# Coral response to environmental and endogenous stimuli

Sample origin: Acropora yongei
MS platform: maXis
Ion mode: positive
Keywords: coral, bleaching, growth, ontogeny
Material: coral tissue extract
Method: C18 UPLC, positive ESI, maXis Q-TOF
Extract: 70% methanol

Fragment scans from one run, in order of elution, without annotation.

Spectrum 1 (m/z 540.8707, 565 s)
INTENSE (over 50%): 200.953
MODERATE (15 to 50%): 135.004,206.156,285.066,471.329
FAINT (up to 15%): 201.960,211.094,227.000,235.131,266.966,275.127,328.888,339.166,497.280,520.566,538.347,538.590,539.337

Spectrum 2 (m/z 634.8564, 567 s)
INTENSE (over 50%): 226.951
MODERATE (15 to 50%): 158.966
FAINT (up to 15%): 135.117,153.093,213.009,227.969,261.112,277.078,294.942,327.039,366.929,390.296,524.300,540.463,553.378,567.289,598.376,631.472

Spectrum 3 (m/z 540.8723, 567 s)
INTENSE (over 50%): 200.952
MODERATE (15 to 50%): 158.960,174.954,201.954,202.996,226.959,295.152,307.167,326.165,362.228,507.306
FAINT (up to 15%): 252.878,270.977,281.691,294.134,393.293,448.855,471.302

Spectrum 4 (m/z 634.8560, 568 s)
INTENSE (over 50%): 226.952
MODERATE (15 to 50%): 158.966
FAINT (up to 15%): 150.126,151.122,217.944,227.952,277.172,288.923,294.947,300.901,303.156,321.204,360.864,362.921,391.242,478.821,569.326,631.365

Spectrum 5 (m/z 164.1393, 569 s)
INTENSE (over 50%): 134.098,135.105
MODERATE (15 to 50%): 120.081,149.122
FAINT (up to 15%): 105.058,111.072,118.060,121.087,122.059,128.966,133.080,135.838,136.108,147.076,147.101,148.111,150.131,164.142

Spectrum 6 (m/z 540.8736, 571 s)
INTENSE (over 50%): 200.954
MODERATE (15 to 50%): 132.990,135.001,223.092,319.159,401.702,537.599
FAINT (up to 15%): 97.106,121.063,129.987,158.966,226.952,252.130,253.097,265.220,280.901,454.286,538.616

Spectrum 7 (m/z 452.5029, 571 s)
INTENSE (over 50%): 209.090,216.940,237.113,240.258,242.274,287.089,303.118,315.207,365.232,383.213,385.191
MODERATE (15 to 50%): 211.091,413.276

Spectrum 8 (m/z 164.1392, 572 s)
INTENSE (over 50%): 134.098,135.105
MODERATE (15 to 50%): 91.055,93.074,94.071,119.059,120.081,132.079,133.089,136.112,148.111,149.057,150.125,164.141
FAINT (up to 15%): 122.095,136.079,146.098,149.124

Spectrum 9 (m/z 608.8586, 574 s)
INTENSE (over 50%): 200.953
MODERATE (15 to 50%): 158.966,294.938,336.927
FAINT (up to 15%): 135.052,150.123,175.954,183.059,226.951,305.249,310.939,335.220,371.212,391.308,447.916,544.891,549.393,566.342

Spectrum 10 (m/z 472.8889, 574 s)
INTENSE (over 50%): 200.953
MODERATE (15 to 50%): 135.002,226.946,336.930
FAINT (up to 15%): 158.966,197.978,199.974,201.955,203.964,227.958,245.079,251.132,280.125,294.931,315.126,362.927,470.387,471.335

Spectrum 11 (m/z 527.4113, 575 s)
INTENSE (over 50%): 129.989,158.964,166.165,200.949,220.939,226.952,263.127,270.293,319.120,378.928,393.219,397.215,423.239,429.316,443.316,455.202,475.924,481.987

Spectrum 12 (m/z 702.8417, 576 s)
INTENSE (over 50%): 226.952
MODERATE (15 to 50%): 158.965,294.938,362.927
FAINT (up to 15%): 90.979,149.132,156.938,186.106,216.925,329.235,352.231,366.792,366.903,450.890,502.879,606.814,632.474,639.103

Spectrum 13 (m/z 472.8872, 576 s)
INTENSE (over 50%): 200.953
MODERATE (15 to 50%): 158.992,217.125,226.951,265.982,336.924,341.163,470.396
FAINT (up to 15%): 135.001,201.954,202.954,239.087,264.918,270.979,289.149,337.172,407.273,471.368

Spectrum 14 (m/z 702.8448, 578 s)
INTENSE (over 50%): 226.951,362.923
MODERATE (15 to 50%): 158.967,294.938,336.927
FAINT (up to 15%): 176.972,197.086,246.190,278.137,339.102,381.288,385.957,400.220,416.219,430.919,439.208,568.885,572.846

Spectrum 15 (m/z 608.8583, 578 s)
INTENSE (over 50%): 200.953
MODERATE (15 to 50%): 158.966
FAINT (up to 15%): 135.004,135.080,247.152,265.964,266.973,269.212,272.914,320.872,330.877,381.206,402.812,446.903,469.190,540.313,594.806,606.448

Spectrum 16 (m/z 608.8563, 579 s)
INTENSE (over 50%): 200.953
MODERATE (15 to 50%): 123.038,226.953,336.935
FAINT (up to 15%): 135.000,209.081,216.923,266.960,270.972,275.237,283.104,283.263,284.268,285.020,318.865,329.113,545.437,606.919

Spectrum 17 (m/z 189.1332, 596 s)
INTENSE (over 50%): 134.096
MODERATE (15 to 50%): 120.969,128.966,145.096,149.120,150.123,160.114,173.114,177.157
FAINT (up to 15%): 118.963,122.088,135.882,144.893,145.149,148.116,174.127

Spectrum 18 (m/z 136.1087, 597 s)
INTENSE (over 50%): 120.081,121.089
MODERATE (15 to 50%): 106.067,122.095,134.096,136.111
FAINT (up to 15%): 91.058,92.049,93.066,94.063,95.085,96.089,104.047,107.070,108.080,115.052,120.857,134.124

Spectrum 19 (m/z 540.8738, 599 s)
INTENSE (over 50%): 200.953
MODERATE (15 to 50%): 129.992,252.876
FAINT (up to 15%): 132.986,135.006,158.968,198.954,226.947,227.129,271.037,291.901,310.140,320.865,336.927,339.215,350.855,404.464,472.273

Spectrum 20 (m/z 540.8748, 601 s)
INTENSE (over 50%): 200.953
MODERATE (15 to 50%): 129.981,158.967,226.953,505.825
FAINT (up to 15%): 163.078,201.959,202.994,301.067,306.227,335.118,336.935,356.875,363.936,369.171,471.308,538.579,539.336

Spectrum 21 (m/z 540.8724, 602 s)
INTENSE (over 50%): 200.955
MODERATE (15 to 50%): 158.967
FAINT (up to 15%): 129.988,135.006,201.966,226.949,254.880,294.108,336.924,339.926,350.870,355.050,356.232,388.840,395.888,455.220,475.331,481.320

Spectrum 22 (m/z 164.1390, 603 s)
INTENSE (over 50%): 134.097,135.105
MODERATE (15 to 50%): 120.080,121.090,149.120
FAINT (up to 15%): 93.073,105.067,106.064,107.072,108.079,117.072,119.061,119.077,122.095,133.083,136.113,147.086,148.115

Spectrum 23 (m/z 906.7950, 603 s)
INTENSE (over 50%): 226.953,430.914,498.907
MODERATE (15 to 50%): 158.961,233.152,294.933,362.928,432.916,566.893,702.879
FAINT (up to 15%): 200.955,219.077,284.908,328.229,383.159,499.912,566.935,703.920

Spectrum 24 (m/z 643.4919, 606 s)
INTENSE (over 50%): 158.969,200.959,226.949,255.936,378.924
MODERATE (15 to 50%): 107.965,243.945,284.267,301.205,374.879,426.283,447.891,470.371,509.843,514.898,612.736,640.498,641.430

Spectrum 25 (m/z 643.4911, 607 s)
INTENSE (over 50%): 123.040,158.967,200.956,202.960,216.919,226.954,242.919,359.083,378.923,457.424,607.886,608.877,641.921
MODERATE (15 to 50%): 244.943,293.256,313.208,473.122,640.460

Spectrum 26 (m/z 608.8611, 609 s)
INTENSE (over 50%): 200.954
MODERATE (15 to 50%): 129.991,132.989,151.113,158.964,169.086,197.979,201.953,226.952,268.854,270.979,307.250,336.930,404.931,470.322,538.365,605.452,607.349

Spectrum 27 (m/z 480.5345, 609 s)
INTENSE (over 50%): 158.966,167.035,177.052,200.959,230.901,251.140,256.307,277.193,283.126,295.131,301.210,305.202,326.344,343.139,343.224,379.136,423.275,478.554

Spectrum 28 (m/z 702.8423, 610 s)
INTENSE (over 50%): 226.953
MODERATE (15 to 50%): 158.966,294.941,362.929
FAINT (up to 15%): 227.959,272.143,347.279,430.828,430.920,466.565,473.477,482.815,498.907,556.926,609.845,634.776,670.453,699.367

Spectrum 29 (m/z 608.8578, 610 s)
INTENSE (over 50%): 200.954
MODERATE (15 to 50%): 226.951,336.931
FAINT (up to 15%): 129.986,135.004,140.961,158.965,163.041,164.087,197.979,222.110,249.163,251.133,291.202,291.891,317.896,323.899,367.206

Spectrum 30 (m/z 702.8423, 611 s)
INTENSE (over 50%): 226.953
MODERATE (15 to 50%): 158.965,294.940,362.927,430.916
FAINT (up to 15%): 158.993,168.015,210.950,343.219,355.167,361.753,371.148,378.917,437.179,456.827,566.893,699.614,700.554

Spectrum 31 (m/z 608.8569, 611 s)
INTENSE (over 50%): 200.956
MODERATE (15 to 50%): 158.964,226.952,243.939
FAINT (up to 15%): 179.184,197.977,201.955,209.153,250.159,252.880,259.932,310.937,336.926,379.917,430.898,487.826,590.644,606.438

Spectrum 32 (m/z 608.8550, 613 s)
INTENSE (over 50%): 200.955,336.928,404.919
MODERATE (15 to 50%): 158.964,226.955,268.952,430.915,519.330,567.249,606.384
FAINT (up to 15%): 172.124,208.107,209.159,269.026,378.271,451.011,471.344,521.322

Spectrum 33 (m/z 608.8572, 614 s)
INTENSE (over 50%): 200.952,336.930
MODERATE (15 to 50%): 103.008,158.968,226.952,243.941,253.095,263.170,265.962,268.957,269.947,270.981,404.918,540.891,605.420,605.909,606.885,607.339

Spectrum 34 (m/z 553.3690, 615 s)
INTENSE (over 50%): 313.183
MODERATE (15 to 50%): 107.975,200.952,550.617,551.356,551.634
FAINT (up to 15%): 135.002,147.998,158.963,158.995,192.070,216.935,226.956,263.205,295.113,314.188,385.325,449.283

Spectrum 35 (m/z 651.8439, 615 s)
INTENSE (over 50%): 226.952
MODERATE (15 to 50%): 90.976,175.957,200.953,243.944,252.124,307.957,313.275,325.233,362.930,371.884,378.820,379.111,380.822,422.884,472.918,540.915,649.442

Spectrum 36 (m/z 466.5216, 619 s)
INTENSE (over 50%): 129.989,158.968,181.083,195.098,199.063,209.075,221.975,226.951,242.280,260.126,280.881,285.052,297.057,331.184,388.247,412.369,464.303,464.523

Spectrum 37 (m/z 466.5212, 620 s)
INTENSE (over 50%): 128.953,129.988,150.128,155.070,158.966,207.135,214.258,241.269,251.151,265.976,294.949,301.157,377.311,378.871,384.387,391.285,395.251
MODERATE (15 to 50%): 464.280

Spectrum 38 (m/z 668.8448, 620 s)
INTENSE (over 50%): 226.952
MODERATE (15 to 50%): 200.949,243.942,293.137,311.105,311.934,352.894,362.927,394.886,430.918,447.908,448.946,465.201,519.846,532.252,601.806,602.368,642.142

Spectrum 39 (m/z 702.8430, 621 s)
INTENSE (over 50%): 226.952
MODERATE (15 to 50%): 227.959,362.933
FAINT (up to 15%): 113.135,151.147,158.965,177.105,200.958,265.973,270.984,294.944,336.932,363.297,389.257,430.913,512.333,542.884,550.179

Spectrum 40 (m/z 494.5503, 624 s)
INTENSE (over 50%): 90.981,149.020,158.970,175.076,199.051,203.910,226.976,268.304,270.320,271.324,283.874,358.157,359.160,417.221,448.223,455.313,463.322,492.242

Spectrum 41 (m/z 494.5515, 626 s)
INTENSE (over 50%): 148.935,158.960,193.115,205.042,243.277,270.976,290.205,295.118,301.218,307.195,319.136,319.802,325.819,357.146,408.785,426.478,448.285,492.546

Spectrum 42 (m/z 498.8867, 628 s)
INTENSE (over 50%): 158.966,226.953
MODERATE (15 to 50%): 495.559,496.571
FAINT (up to 15%): 121.018,160.933,162.939,226.995,227.958,272.911,294.939,295.117,320.908,361.092,366.900,431.254,496.325,497.315

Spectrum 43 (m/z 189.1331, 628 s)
INTENSE (over 50%): 134.097,149.121
MODERATE (15 to 50%): 129.979,135.099,145.076,148.119,159.096,162.132,173.078,173.120
FAINT (up to 15%): 106.075,118.065,120.085,153.917,158.857,160.109,174.113,175.090

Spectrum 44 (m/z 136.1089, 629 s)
INTENSE (over 50%): 121.089
MODERATE (15 to 50%): 106.065,120.082,136.112
FAINT (up to 15%): 52.070,68.907,91.056,107.070,108.072,108.088,115.058,118.068,119.071,120.159,122.094,134.098

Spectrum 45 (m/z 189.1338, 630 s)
INTENSE (over 50%): 134.097
MODERATE (15 to 50%): 59.943,135.099,149.128,159.093,160.115,174.135
FAINT (up to 15%): 95.084,119.073,121.089,134.125,134.171,145.087,146.098,150.129,160.084,161.105,173.104

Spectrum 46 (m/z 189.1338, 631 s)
INTENSE (over 50%): 134.098,149.122,189.136
MODERATE (15 to 50%): 132.083,135.100,150.121,157.078,172.114,174.130
FAINT (up to 15%): 100.961,102.958,119.969,121.092,148.117,160.119,174.103,175.127

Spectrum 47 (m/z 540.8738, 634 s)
INTENSE (over 50%): 200.954
MODERATE (15 to 50%): 127.077,135.004,202.985,226.949,282.314,502.494
FAINT (up to 15%): 90.972,140.960,158.966,201.133,220.907,223.095,270.975,320.865,336.932,375.940,538.584

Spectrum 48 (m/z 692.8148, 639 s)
INTENSE (over 50%): 216.922,226.951
MODERATE (15 to 50%): 158.964,242.926,282.898,294.943,309.042,362.932
FAINT (up to 15%): 200.952,284.923,328.937,353.935,366.890,602.124,602.500,629.561,633.512,690.113

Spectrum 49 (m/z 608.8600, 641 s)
INTENSE (over 50%): 200.954
MODERATE (15 to 50%): 197.078,226.955,265.958,283.264,379.918
FAINT (up to 15%): 137.056,155.147,158.969,201.952,227.958,243.947,266.957,270.972,299.909,353.216,414.204,435.895

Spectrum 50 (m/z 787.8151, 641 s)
INTENSE (over 50%): 226.955,379.920
MODERATE (15 to 50%): 158.965,242.924,294.942,311.939,326.929,352.899,362.927,383.900,421.314,430.916,447.906,456.436,483.874,498.895,498.926,719.813

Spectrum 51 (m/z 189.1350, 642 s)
INTENSE (over 50%): 134.097,149.120
MODERATE (15 to 50%): 130.067,135.101,135.117,157.091,174.116,187.120,189.138
FAINT (up to 15%): 106.066,118.970,120.084,128.052,146.083,148.113,150.128,173.222,175.118

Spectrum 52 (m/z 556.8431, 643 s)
INTENSE (over 50%): 226.953
MODERATE (15 to 50%): 90.977,135.050,149.018,158.966,216.924,218.924,274.883,336.938,349.927,373.951,487.398,554.344
FAINT (up to 15%): 200.956,240.912,281.185,511.394,554.385

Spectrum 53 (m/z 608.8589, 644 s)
INTENSE (over 50%): 200.952
MODERATE (15 to 50%): 132.988,226.953,246.911,270.979,277.155,336.934
FAINT (up to 15%): 129.987,158.967,200.988,265.975,268.940,290.121,308.187,349.187,380.949,494.559,507.298

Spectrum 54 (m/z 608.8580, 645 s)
INTENSE (over 50%): 200.951,336.925
MODERATE (15 to 50%): 226.952,268.957,337.927,338.961,401.957,404.918,579.877,584.722
FAINT (up to 15%): 199.133,270.002,270.979,308.889,521.415,576.890,582.862,606.413

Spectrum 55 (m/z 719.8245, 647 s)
INTENSE (over 50%): 226.951
MODERATE (15 to 50%): 158.968,242.924,244.982,272.985,311.927,362.921,378.895,379.910,380.960,456.876,462.877,549.508,563.843,607.848,657.582,687.696,717.568

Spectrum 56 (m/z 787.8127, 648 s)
INTENSE (over 50%): 158.962,226.951
MODERATE (15 to 50%): 135.008,175.956,200.948,243.943,361.309,378.913,429.282,430.909,446.896,462.890,498.901,526.882,540.900,584.905,600.891,608.854

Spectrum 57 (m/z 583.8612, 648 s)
INTENSE (over 50%): 226.951
MODERATE (15 to 50%): 242.924,243.938,379.910,404.905,472.928
FAINT (up to 15%): 158.965,161.013,227.957,311.023,311.928,333.942,362.922,381.293,461.884,472.889,540.394,540.884

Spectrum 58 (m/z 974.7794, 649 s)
INTENSE (over 50%): 430.911,498.897
MODERATE (15 to 50%): 158.964,226.952,294.941,362.924,431.919,432.917,566.884,702.867
FAINT (up to 15%): 142.949,265.978,307.184,455.248,465.204,473.897,634.878,761.860

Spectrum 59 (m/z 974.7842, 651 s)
INTENSE (over 50%): 226.951,430.916,566.884
MODERATE (15 to 50%): 362.932,498.896,499.899,634.875,635.868,702.869
FAINT (up to 15%): 135.011,242.930,265.981,276.932,373.131,540.264,574.398,686.466,770.829

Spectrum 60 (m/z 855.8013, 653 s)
INTENSE (over 50%): 226.952
MODERATE (15 to 50%): 200.952,265.970,284.906,304.965,354.890,355.044,362.926,363.937,378.907,430.914,447.902,472.896,515.899,521.127,559.865,582.878,584.890
